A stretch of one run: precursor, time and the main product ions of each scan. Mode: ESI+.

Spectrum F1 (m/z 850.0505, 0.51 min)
173.9963, 11% / 215.0103, 8% / 270.9186, 7% / 319.9339, 13% / 344.9398, 8% / 348.9743, 7% / 352.8965, 7% / 359.9481, 7% / 411.0339, 11% / 465.8896, 7% / 530.9733, 8% / 542.9468, 7% / 696.0095, 9% / 702.0305, 7% / 808.0012, 100% / 809.0019, 22% / 810.0068, 11% / 850.0511, 9%

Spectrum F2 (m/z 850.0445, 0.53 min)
147.0317, 8% / 224.0522, 10% / 227.9225, 17% / 248.9176, 9% / 271.0285, 11% / 294.8255, 8% / 310.9115, 8% / 368.9866, 20% / 388.9834, 8% / 429.9816, 8% / 451.9484, 15% / 520.9052, 7% / 534.1382, 15% / 543.9626, 8% / 563.9578, 10% / 675.9821, 14% / 807.9971, 100% / 809.0029, 19%

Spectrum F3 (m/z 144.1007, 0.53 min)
97.9879, 8% / 121.0124, 5% / 125.9554, 6% / 131.0072, 5% / 132.9999, 6% / 136.9317, 7% / 144.0995, 100%

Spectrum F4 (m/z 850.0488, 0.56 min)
227.9214, 10% / 228.9073, 8% / 243.0431, 10% / 247.9262, 9% / 258.9662, 10% / 293.0991, 8% / 299.9258, 17% / 315.1187, 11% / 337.0450, 8% / 378.7396, 8% / 419.8394, 6% / 432.7836, 7% / 582.8408, 7% / 675.9810, 18% / 711.3930, 8% / 759.0190, 8% / 807.9963, 100% / 850.0604, 7%

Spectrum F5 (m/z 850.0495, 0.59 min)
157.0814, 11% / 233.0232, 9% / 240.0143, 13% / 245.9350, 14% / 254.9709, 9% / 358.8318, 10% / 418.9502, 10% / 422.1120, 10% / 429.9541, 10% / 514.6607, 9% / 527.9305, 10% / 551.7390, 12% / 564.9872, 12% / 655.9471, 12% / 690.7985, 11% / 788.0063, 12% / 807.9977, 100% / 809.0107, 18%

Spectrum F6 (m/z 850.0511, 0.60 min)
166.9525, 12% / 236.9610, 9% / 247.0009, 14% / 247.9311, 13% / 281.9524, 9% / 283.0599, 11% / 431.9483, 13% / 478.9010, 10% / 493.8905, 9% / 515.8823, 8% / 563.9905, 9% / 593.9962, 9% / 640.8226, 11% / 692.9482, 11% / 742.4749, 10% / 808.0042, 100% / 809.0050, 24% / 811.0333, 11%

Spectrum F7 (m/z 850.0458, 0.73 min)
123.0461, 10% / 163.0348, 10% / 232.9196, 15% / 245.9330, 8% / 324.9207, 7% / 337.9861, 8% / 368.1457, 8% / 405.0908, 7% / 438.9259, 8% / 520.1092, 8% / 557.2047, 7% / 602.9052, 7% / 710.6814, 9% / 756.7718, 7% / 778.0639, 7% / 808.0010, 100% / 809.0234, 13% / 850.0443, 9%

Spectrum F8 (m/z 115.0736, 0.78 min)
90.9442, 12% / 93.0371, 6% / 96.9376, 5% / 97.0645, 47% / 115.0744, 100%

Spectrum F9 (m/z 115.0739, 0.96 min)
90.9437, 14% / 92.9457, 6% / 97.0624, 67% / 98.0664, 8% / 115.0743, 100%

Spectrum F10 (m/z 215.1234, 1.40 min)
114.9693, 9% / 123.0726, 8% / 159.9450, 7% / 163.0052, 11% / 179.1057, 10% / 185.0060, 6% / 194.0732, 8% / 215.1248, 100%

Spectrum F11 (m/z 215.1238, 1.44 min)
86.0563, 8% / 123.0793, 6% / 124.0458, 5% / 145.0484, 5% / 151.9271, 6% / 179.1035, 5% / 204.0774, 14% / 213.1095, 6% / 215.1212, 100%

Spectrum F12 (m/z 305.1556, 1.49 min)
84.0820, 5% / 105.0285, 4% / 111.0718, 4% / 123.0521, 3% / 127.0680, 6% / 137.0596, 4% / 149.1776, 4% / 161.0680, 7% / 162.0538, 3% / 172.0520, 5% / 200.0855, 5% / 202.0854, 4% / 208.0457, 5% / 228.9772, 4% / 259.0544, 5% / 268.0671, 4% / 303.1044, 14% / 305.1566, 100%

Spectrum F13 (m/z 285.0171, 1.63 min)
92.0502, 8% / 103.0746, 10% / 108.0465, 13% / 116.9880, 6% / 130.0162, 6% / 133.0854, 10% / 141.9792, 12% / 155.9726, 9% / 156.0123, 100% / 156.0563, 6% / 158.0034, 8% / 171.0063, 9% / 171.0972, 10% / 202.1122, 9% / 217.0768, 8% / 251.0753, 8% / 275.0743, 7% / 285.0191, 56%

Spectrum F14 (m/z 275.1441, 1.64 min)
130.9995, 8% / 194.0026, 9% / 197.0434, 14% / 210.0766, 11% / 230.0817, 9% / 233.0803, 11% / 247.0672, 10% / 252.9608, 9% / 253.0463, 8% / 256.1768, 15% / 273.1175, 16% / 275.1462, 100%

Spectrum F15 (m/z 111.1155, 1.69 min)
83.0869, 17% / 99.5136, 12% / 100.5788, 4% / 108.5133, 9% / 111.1160, 100%

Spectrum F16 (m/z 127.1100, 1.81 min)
108.0910, 14% / 109.0966, 75% / 110.1039, 11% / 111.0752, 12% / 127.1101, 100%

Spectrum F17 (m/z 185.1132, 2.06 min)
111.1137, 4% / 125.0924, 4% / 163.9387, 13% / 169.0879, 7% / 171.0679, 7% / 179.9798, 7% / 181.0278, 7% / 185.1135, 100%

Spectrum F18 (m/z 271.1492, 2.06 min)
91.0541, 7% / 127.0282, 6% / 135.1163, 4% / 139.0515, 7% / 147.1145, 6% / 150.9649, 4% / 153.0688, 4% / 167.0755, 11% / 182.1302, 7% / 213.0091, 3% / 237.1499, 4% / 247.0811, 5% / 271.1488, 100%

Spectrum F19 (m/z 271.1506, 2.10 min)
83.0527, 5% / 127.0962, 5% / 175.1055, 3% / 182.1215, 3% / 191.0183, 5% / 201.0538, 5% / 221.0715, 3% / 232.0665, 3% / 233.0962, 4% / 243.0271, 4% / 246.9856, 3% / 247.0803, 29% / 248.0793, 8% / 253.1306, 7% / 254.1409, 6% / 269.1339, 3% / 271.1498, 100%

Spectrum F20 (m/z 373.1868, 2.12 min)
91.0520, 9% / 105.0171, 9% / 144.0435, 5% / 152.1243, 5% / 159.0318, 5% / 178.9978, 5% / 182.0699, 5% / 199.1206, 5% / 229.0720, 16% / 230.0745, 6% / 247.0838, 100% / 248.0802, 7% / 249.0579, 8% / 265.0934, 10% / 266.0925, 5% / 285.0562, 5% / 303.1508, 11% / 373.1887, 25%

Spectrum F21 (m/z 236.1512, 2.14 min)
131.0047, 8% / 133.0180, 10% / 138.0678, 12% / 145.0593, 8% / 164.0979, 17% / 165.0596, 9% / 172.0849, 14% / 173.0595, 9% / 173.1007, 100% / 177.0827, 8% / 201.0788, 10% / 214.0539, 7% / 214.0800, 10% / 214.1100, 10% / 216.0503, 11% / 217.0495, 7% / 219.0524, 9% / 231.0119, 8%

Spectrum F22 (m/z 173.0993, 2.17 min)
96.0932, 8% / 109.1000, 25% / 109.9609, 5% / 135.9442, 8% / 150.0110, 8% / 173.0961, 100%

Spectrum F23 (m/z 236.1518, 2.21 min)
89.0598, 4% / 117.0677, 6% / 128.1358, 4% / 138.0620, 11% / 144.0786, 4% / 149.0139, 6% / 157.0997, 4% / 158.0933, 4% / 164.0981, 4% / 164.2047, 5% / 173.0999, 100% / 174.1000, 5% / 175.0998, 4% / 191.0404, 4% / 219.0885, 7% / 223.0765, 4% / 225.0791, 4% / 236.1542, 6%

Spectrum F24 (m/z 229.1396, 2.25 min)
81.0815, 2% / 84.9635, 9% / 152.1500, 4% / 163.9449, 5% / 173.0165, 3% / 173.0905, 4% / 174.0534, 4% / 205.1002, 6% / 207.0910, 5% / 211.0662, 4% / 213.1135, 5% / 218.0220, 7% / 226.2610, 5% / 229.1381, 100%

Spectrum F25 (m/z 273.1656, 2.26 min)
130.9957, 1% / 149.0589, 1% / 167.0964, 2% / 169.1245, 1% / 217.0719, 1% / 252.0650, 2% / 252.0917, 2% / 253.2024, 1% / 255.1199, 1% / 258.0636, 3% / 270.9847, 1% / 271.1541, 8% / 273.1664, 100%

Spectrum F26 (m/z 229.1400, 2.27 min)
84.9598, 6% / 100.9680, 7% / 127.0396, 7% / 134.9639, 6% / 143.1077, 6% / 149.0399, 9% / 157.0611, 6% / 191.0577, 8% / 211.0962, 9% / 221.0706, 11% / 229.1370, 100%

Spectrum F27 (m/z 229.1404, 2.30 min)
84.9587, 6% / 88.0441, 7% / 93.0685, 5% / 95.0107, 6% / 98.9712, 4% / 111.1129, 5% / 135.0747, 6% / 149.0286, 8% / 168.0539, 6% / 185.1286, 3% / 186.9584, 13% / 219.0890, 10% / 229.1415, 100%

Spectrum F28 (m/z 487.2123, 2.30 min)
121.0995, 13% / 123.0805, 9% / 134.1070, 12% / 207.0655, 11% / 246.1019, 10% / 275.0977, 11% / 304.1096, 9% / 325.1356, 11% / 331.0228, 10% / 335.0842, 10% / 415.2082, 10% / 451.1745, 14% / 469.2026, 18% / 471.1831, 9% / 474.2958, 9% / 485.1976, 24% / 485.2440, 10% / 487.2133, 100%

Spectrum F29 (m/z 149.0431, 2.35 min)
75.0273, 6% / 91.0557, 14% / 133.0095, 25% / 133.0392, 7% / 140.0133, 7% / 149.0421, 100%

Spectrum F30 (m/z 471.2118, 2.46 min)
79.0564, 8% / 86.0685, 7% / 105.0300, 7% / 131.0686, 11% / 159.0682, 11% / 160.0743, 28% / 174.9614, 13% / 175.0363, 9% / 177.1089, 11% / 178.0444, 7% / 178.1119, 7% / 207.0564, 8% / 207.1348, 12% / 259.1176, 14% / 316.1188, 9% / 379.1423, 8% / 469.2041, 13% / 471.2101, 100%

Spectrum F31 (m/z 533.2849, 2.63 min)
85.0245, 5% / 93.0720, 6% / 130.9973, 4% / 135.1190, 5% / 145.0497, 5% / 149.0954, 9% / 160.0701, 6% / 161.0756, 5% / 178.0572, 5% / 178.0890, 5% / 189.0277, 5% / 195.0670, 4% / 201.0520, 5% / 241.0211, 4% / 406.6624, 5% / 461.1427, 5% / 517.3265, 13% / 533.2859, 100%

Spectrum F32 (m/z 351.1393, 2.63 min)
89.0473, 8% / 107.0858, 16% / 110.9652, 7% / 116.9762, 8% / 126.9944, 20% / 166.0077, 12% / 183.1006, 7% / 204.0899, 7% / 219.0565, 16% / 234.0317, 11% / 247.1263, 75% / 249.1286, 7% / 261.0634, 8% / 265.1351, 19% / 271.0767, 15% / 299.1170, 8% / 309.0672, 9% / 351.1416, 100%

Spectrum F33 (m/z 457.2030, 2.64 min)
109.0970, 8% / 133.0762, 8% / 137.0221, 8% / 155.0369, 8% / 207.0979, 12% / 293.2069, 8% / 298.1332, 12% / 299.1219, 13% / 310.0862, 9% / 317.1321, 11% / 318.1221, 9% / 325.1032, 15% / 404.1302, 8% / 446.7816, 8% / 454.5437, 15% / 455.1377, 11% / 455.2210, 15% / 457.2028, 100%

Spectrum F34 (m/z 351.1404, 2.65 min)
85.0269, 6% / 116.9826, 7% / 123.1151, 7% / 126.9984, 24% / 177.0065, 7% / 192.0076, 10% / 207.0722, 7% / 221.0254, 8% / 229.1412, 7% / 247.1292, 100% / 261.0547, 20% / 265.1397, 23% / 271.0567, 15% / 299.0677, 8% / 301.0697, 7% / 304.0758, 7% / 341.0649, 9% / 351.1427, 81%

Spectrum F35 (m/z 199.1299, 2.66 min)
117.9305, 7% / 126.0570, 5% / 128.9497, 12% / 135.1169, 10% / 141.0687, 6% / 142.0827, 10% / 146.9652, 12% / 147.1154, 7% / 154.1233, 9% / 159.9647, 7% / 199.1291, 100%

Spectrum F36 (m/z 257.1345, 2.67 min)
107.0773, 11% / 157.1304, 22% / 158.9895, 10% / 162.0129, 14% / 167.1031, 23% / 192.9787, 8% / 202.0089, 9% / 238.9488, 12% / 257.1364, 100%

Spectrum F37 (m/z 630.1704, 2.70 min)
85.0275, 13% / 127.0419, 6% / 129.0519, 25% / 153.0175, 12% / 177.0538, 14% / 263.0569, 6% / 303.0836, 100% / 304.0877, 21% / 319.0703, 7% / 345.0881, 12% / 414.1321, 6% / 431.1269, 12% / 449.1397, 30% / 450.1434, 11% / 465.1400, 36% / 476.1151, 8% / 483.1067, 6% / 627.3458, 6%

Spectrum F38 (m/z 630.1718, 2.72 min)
129.0531, 14% / 147.0639, 12% / 153.0176, 15% / 177.0521, 11% / 179.0314, 10% / 201.0046, 6% / 281.0616, 8% / 301.0706, 8% / 303.0846, 100% / 304.0812, 16% / 331.0865, 7% / 419.0656, 7% / 431.1326, 7% / 449.1469, 13% / 450.1408, 7% / 465.1403, 32% / 477.1218, 7% / 627.3531, 16%

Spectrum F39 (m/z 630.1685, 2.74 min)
129.0506, 12% / 147.0631, 14% / 153.0181, 14% / 177.0548, 14% / 301.0705, 11% / 303.0857, 100% / 304.0880, 22% / 331.0996, 6% / 345.0937, 14% / 377.0490, 6% / 431.1297, 7% / 449.1444, 25% / 450.1289, 6% / 465.1346, 36% / 466.1339, 8% / 476.1169, 10% / 611.1927, 7% / 627.3436, 8%

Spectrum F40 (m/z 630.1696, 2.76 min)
129.0528, 14% / 147.0622, 10% / 153.0152, 15% / 177.0545, 13% / 301.0701, 5% / 303.0839, 100% / 304.0869, 16% / 331.1024, 7% / 345.0944, 8% / 377.0557, 8% / 395.0619, 6% / 431.1288, 10% / 449.1414, 20% / 465.1383, 26% / 476.1136, 27% / 477.1206, 8% / 611.2040, 6% / 630.1718, 16%

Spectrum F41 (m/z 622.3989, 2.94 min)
89.0590, 16% / 103.0463, 6% / 103.0729, 12% / 109.0997, 6% / 131.0703, 7% / 177.1133, 8% / 179.1093, 6% / 191.1078, 6% / 207.0654, 9% / 302.0447, 15% / 317.0598, 100% / 318.0734, 14% / 323.0332, 6% / 323.2390, 11% / 379.1796, 8% / 605.3750, 16% / 606.3701, 16% / 622.4058, 73%

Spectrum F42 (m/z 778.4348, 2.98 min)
161.0927, 8% / 179.0379, 6% / 237.1281, 11% / 238.1371, 7% / 244.1030, 8% / 282.0433, 8% / 299.0950, 7% / 350.9768, 8% / 355.0823, 7% / 391.0378, 7% / 497.0560, 6% / 511.2518, 7% / 577.2972, 8% / 608.1279, 7% / 631.0977, 6% / 693.9901, 9% / 762.4263, 9% / 778.4379, 100%

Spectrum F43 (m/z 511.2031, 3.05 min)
127.0342, 7% / 147.0878, 10% / 177.0487, 12% / 191.0785, 11% / 216.0695, 7% / 263.1390, 7% / 289.1573, 7% / 303.2007, 7% / 307.1264, 7% / 308.1310, 11% / 316.1446, 6% / 317.1610, 8% / 389.1614, 10% / 464.2044, 7% / 494.1717, 100% / 495.1778, 36% / 496.1773, 6% / 509.2885, 12%

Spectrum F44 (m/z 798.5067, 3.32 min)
89.0585, 8% / 99.0473, 10% / 103.0419, 10% / 127.0378, 31% / 133.0856, 10% / 145.0508, 12% / 271.0831, 10% / 289.0907, 8% / 332.0522, 10% / 333.0544, 7% / 347.0748, 100% / 348.0708, 14% / 349.0870, 8% / 549.3352, 6% / 646.2911, 6% / 781.4950, 15% / 782.4866, 7% / 798.5055, 65%

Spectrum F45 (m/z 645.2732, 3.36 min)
79.0532, 9% / 121.0913, 8% / 143.0695, 9% / 165.0766, 9% / 177.0452, 9% / 265.1642, 9% / 307.0494, 8% / 340.0544, 8% / 380.0786, 8% / 394.1010, 12% / 475.1434, 8% / 483.2137, 11% / 502.1208, 8% / 514.1587, 9% / 624.2168, 9% / 642.2324, 9% / 643.2822, 24% / 645.2760, 100%

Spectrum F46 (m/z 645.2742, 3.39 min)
117.0897, 3% / 173.0131, 3% / 232.1080, 3% / 250.0958, 6% / 281.1682, 15% / 282.1633, 4% / 282.1783, 5% / 283.1972, 3% / 329.1382, 5% / 331.1206, 3% / 351.0409, 3% / 396.2693, 3% / 483.2133, 11% / 494.8746, 4% / 547.2151, 4% / 585.0831, 4% / 643.2635, 6% / 645.2721, 100%

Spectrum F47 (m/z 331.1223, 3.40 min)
130.9980, 9% / 149.0572, 13% / 149.0958, 8% / 159.9734, 11% / 167.0267, 9% / 178.0784, 12% / 187.0765, 11% / 207.0718, 10% / 227.0848, 8% / 250.0950, 39% / 266.1052, 11% / 281.1060, 36% / 288.1112, 14% / 293.0527, 15% / 305.1047, 10% / 311.1161, 10% / 329.1746, 8% / 331.1235, 100%

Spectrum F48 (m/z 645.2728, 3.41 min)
121.0990, 6% / 207.0616, 8% / 213.0435, 7% / 244.0758, 6% / 281.0976, 7% / 301.0428, 6% / 325.1166, 10% / 325.9782, 7% / 361.0913, 7% / 382.1422, 6% / 388.1705, 8% / 466.8160, 8% / 483.2182, 16% / 538.0317, 7% / 619.2739, 6% / 631.7701, 7% / 643.7520, 6% / 645.2719, 100%

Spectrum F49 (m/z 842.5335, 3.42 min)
173.1178, 14% / 230.1336, 14% / 302.1127, 14% / 309.0547, 19% / 349.0880, 15% / 379.1007, 12% / 461.3275, 13% / 464.1132, 16% / 483.2168, 12% / 501.0946, 17% / 551.1436, 13% / 617.1223, 12% / 710.1101, 13% / 751.7350, 12% / 812.2907, 15% / 826.5103, 19% / 839.5167, 15% / 842.5347, 100%

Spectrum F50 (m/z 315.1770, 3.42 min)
109.1059, 6% / 116.9835, 7% / 149.0586, 9% / 149.1322, 7% / 177.0043, 7% / 189.1742, 7% / 195.0939, 4% / 217.0528, 6% / 227.1065, 9% / 241.1305, 7% / 266.7738, 7% / 269.1091, 6% / 272.9823, 4% / 280.0373, 7% / 313.1621, 4% / 315.1782, 100%

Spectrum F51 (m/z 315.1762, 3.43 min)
123.1146, 7% / 131.0703, 6% / 145.0193, 3% / 149.0595, 11% / 154.0816, 10% / 156.0812, 11% / 158.9918, 3% / 211.0470, 5% / 246.1291, 8% / 256.1561, 7% / 259.1113, 9% / 274.0103, 7% / 315.1780, 100%

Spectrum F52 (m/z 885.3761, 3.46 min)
134.0686, 15% / 146.0569, 23% / 157.0947, 14% / 191.0890, 12% / 193.0470, 20% / 221.1063, 14% / 233.0861, 12% / 248.1017, 14% / 261.1218, 19% / 286.1583, 14% / 312.1368, 19% / 321.0983, 13% / 330.1451, 15% / 396.1629, 13% / 487.1499, 15% / 502.2502, 15% / 579.2539, 17% / 885.3864, 100%

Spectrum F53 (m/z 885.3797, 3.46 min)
144.0427, 8% / 146.0582, 17% / 157.1001, 6% / 158.0981, 8% / 204.1054, 6% / 216.0641, 8% / 281.1273, 6% / 286.1518, 6% / 345.0699, 7% / 345.1732, 7% / 359.1491, 7% / 409.1281, 7% / 500.7420, 7% / 523.1102, 9% / 797.6654, 7% / 839.2950, 8% / 869.5347, 9% / 885.3684, 100%

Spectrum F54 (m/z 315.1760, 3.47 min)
124.1153, 6% / 134.0538, 4% / 143.9741, 3% / 146.9675, 4% / 158.9890, 3% / 174.1321, 4% / 175.1153, 3% / 175.1501, 3% / 176.0388, 5% / 178.0617, 5% / 189.1237, 5% / 268.1809, 3% / 270.1026, 4% / 280.8972, 4% / 297.0584, 3% / 312.8281, 3% / 313.1648, 18% / 315.1748, 100%

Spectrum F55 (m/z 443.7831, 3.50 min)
89.0576, 32% / 102.0682, 14% / 103.0726, 70% / 113.0565, 13% / 124.0751, 14% / 129.0550, 22% / 133.0862, 100% / 144.0826, 16% / 147.1015, 20% / 177.1144, 26% / 206.1291, 25% / 221.1448, 19% / 232.1244, 15% / 240.1713, 16% / 243.1521, 13% / 307.1326, 13% / 325.1127, 14% / 377.1483, 15%

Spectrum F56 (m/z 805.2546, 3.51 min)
125.0625, 18% / 135.0414, 11% / 149.0583, 66% / 150.0667, 13% / 153.0181, 40% / 153.0519, 12% / 179.0322, 13% / 195.0292, 11% / 195.0647, 49% / 217.0481, 12% / 495.1318, 12% / 496.1406, 12% / 497.0986, 10% / 497.1406, 100% / 498.1453, 44% / 521.1440, 20% / 632.5052, 10% / 767.6618, 10%

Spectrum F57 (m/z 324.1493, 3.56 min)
92.0435, 36% / 128.9878, 45% / 153.0298, 42% / 163.0884, 45% / 171.0122, 42% / 196.0814, 46% / 224.9930, 45% / 234.1434, 38% / 245.1306, 46% / 253.1271, 39% / 253.1534, 43% / 281.0998, 43% / 283.1344, 43% / 289.9541, 39% / 292.1439, 100% / 302.1459, 39% / 309.1443, 42% / 314.1365, 59%

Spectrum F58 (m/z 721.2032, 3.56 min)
95.0459, 4% / 133.0604, 5% / 136.0612, 4% / 147.0430, 6% / 150.0111, 6% / 175.0410, 10% / 207.0644, 100% / 208.0688, 7% / 263.0825, 4% / 303.2493, 5% / 316.0573, 11% / 358.1745, 4% / 445.9866, 4% / 500.1234, 5% / 554.9752, 4% / 575.1699, 6% / 599.7250, 5% / 699.3936, 4%

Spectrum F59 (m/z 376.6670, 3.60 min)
127.0392, 10% / 143.0868, 9% / 171.0946, 10% / 199.0419, 8% / 199.0640, 6% / 205.0135, 9% / 212.0934, 8% / 242.0813, 7% / 243.1290, 7% / 256.0604, 7% / 273.0922, 8% / 284.1334, 10% / 285.0496, 8% / 321.1420, 8% / 336.1039, 7% / 355.1526, 23% / 357.1649, 7% / 376.6683, 100%

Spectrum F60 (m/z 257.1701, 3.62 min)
95.0826, 4% / 130.9990, 3% / 167.1084, 3% / 210.0222, 6% / 223.0476, 5% / 257.1716, 100%

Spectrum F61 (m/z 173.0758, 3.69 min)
81.0647, 8% / 98.0597, 12% / 137.1316, 9% / 149.0643, 18% / 149.9380, 7% / 150.0112, 13% / 173.0737, 100%

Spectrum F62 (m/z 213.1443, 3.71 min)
122.0856, 4% / 130.9902, 8% / 161.9971, 4% / 195.1116, 3% / 197.1871, 4% / 213.1460, 100%

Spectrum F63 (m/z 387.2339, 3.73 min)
121.0994, 2% / 160.9922, 2% / 173.0083, 1% / 176.1304, 2% / 186.0518, 2% / 217.9751, 1% / 223.1339, 1% / 235.1512, 1% / 269.1345, 1% / 274.0666, 1% / 346.0981, 1% / 351.2382, 1% / 356.2251, 2% / 368.0748, 2% / 369.2716, 1% / 380.1471, 1% / 385.2077, 2% / 387.2349, 100%

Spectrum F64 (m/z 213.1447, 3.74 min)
138.9846, 4% / 213.1459, 100%

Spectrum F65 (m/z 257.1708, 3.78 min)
131.0823, 6% / 155.0816, 6% / 167.0877, 8% / 174.1391, 7% / 181.0477, 7% / 185.1143, 8% / 187.0009, 6% / 202.0941, 4% / 203.0026, 6% / 223.0999, 6% / 223.1304, 6% / 226.1187, 6% / 236.1517, 7% / 253.0414, 4% / 255.1512, 18% / 257.1723, 100%

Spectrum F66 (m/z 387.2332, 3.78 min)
94.0705, 5% / 105.0678, 6% / 195.0834, 7% / 196.0572, 5% / 237.1037, 6% / 251.1407, 4% / 258.0739, 4% / 284.1785, 5% / 324.2523, 5% / 328.1047, 7% / 330.8629, 4% / 331.0689, 5% / 345.0519, 8% / 359.1078, 5% / 367.2433, 4% / 371.1238, 6% / 383.9850, 6% / 387.2375, 100%

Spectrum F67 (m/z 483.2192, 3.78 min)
88.0475, 7% / 121.1000, 9% / 154.0870, 7% / 160.0151, 6% / 161.1311, 8% / 177.0504, 10% / 184.1193, 7% / 185.0598, 7% / 219.1696, 6% / 235.1426, 9% / 264.0697, 7% / 281.0812, 9% / 288.0026, 8% / 311.1208, 7% / 319.2150, 11% / 396.1671, 10% / 431.1849, 9% / 483.2181, 100%

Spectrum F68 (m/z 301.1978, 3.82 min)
85.0287, 5% / 135.0748, 9% / 135.1096, 3% / 164.9447, 8% / 164.9872, 9% / 198.1048, 5% / 241.1344, 12% / 251.0854, 5% / 265.1794, 4% / 273.1421, 4% / 288.8326, 5% / 301.1964, 100%

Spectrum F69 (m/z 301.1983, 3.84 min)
89.0545, 7% / 171.0329, 6% / 182.9576, 5% / 210.1227, 6% / 211.1275, 5% / 217.1466, 7% / 221.0377, 5% / 256.0553, 3% / 265.1754, 7% / 271.1340, 5% / 273.0158, 5% / 283.1475, 5% / 285.1785, 4% / 285.2188, 4% / 299.1828, 17% / 301.1979, 100%

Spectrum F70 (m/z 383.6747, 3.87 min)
89.0593, 3% / 130.0506, 3% / 217.0833, 3% / 244.0059, 3% / 253.0494, 3% / 272.1137, 3% / 272.1522, 5% / 304.1287, 6% / 326.1545, 5% / 332.1838, 4% / 347.6885, 4% / 360.6725, 6% / 368.6659, 9% / 374.6682, 14% / 375.1842, 6% / 375.9238, 3% / 380.0459, 3% / 383.6732, 100%

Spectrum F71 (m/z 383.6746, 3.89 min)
93.0692, 2% / 123.1179, 4% / 146.0548, 3% / 242.0803, 2% / 244.9873, 2% / 269.1391, 2% / 270.0885, 2% / 309.1287, 2% / 316.1508, 3% / 326.1577, 3% / 361.6786, 3% / 368.6687, 7% / 369.6761, 3% / 374.6679, 12% / 375.1694, 3% / 375.6707, 4% / 376.6690, 4% / 383.6745, 100%

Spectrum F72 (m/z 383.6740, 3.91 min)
111.0690, 3% / 130.0656, 11% / 260.0505, 4% / 264.0912, 3% / 278.0840, 4% / 279.2003, 3% / 297.0574, 3% / 311.1519, 4% / 330.1733, 3% / 340.1547, 4% / 354.6720, 4% / 361.1641, 5% / 361.6717, 4% / 368.6639, 7% / 369.6814, 7% / 374.6696, 19% / 375.1669, 6% / 383.6749, 100%

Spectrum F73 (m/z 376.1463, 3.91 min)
130.0626, 15% / 135.1157, 3% / 213.0909, 3% / 221.0296, 4% / 232.0805, 4% / 238.0978, 3% / 255.1087, 4% / 262.1033, 6% / 265.0482, 4% / 269.1174, 4% / 286.1039, 3% / 299.1628, 5% / 310.9513, 4% / 341.0889, 4% / 349.1666, 3% / 360.7142, 4% / 374.1585, 8% / 376.1456, 100%

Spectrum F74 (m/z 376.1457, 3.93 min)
107.0821, 7% / 130.0649, 28% / 133.1054, 7% / 163.1442, 7% / 172.9135, 7% / 175.1619, 7% / 181.0320, 9% / 227.0917, 8% / 243.0565, 7% / 250.0124, 7% / 250.0934, 7% / 288.9567, 8% / 306.0570, 8% / 312.0974, 8% / 328.1068, 7% / 367.1894, 8% / 374.1609, 8% / 376.1468, 100%

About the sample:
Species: Citrus sinensis
Acquired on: maXis 4G
Material: leaf
Extract: ethanol (100%)
Data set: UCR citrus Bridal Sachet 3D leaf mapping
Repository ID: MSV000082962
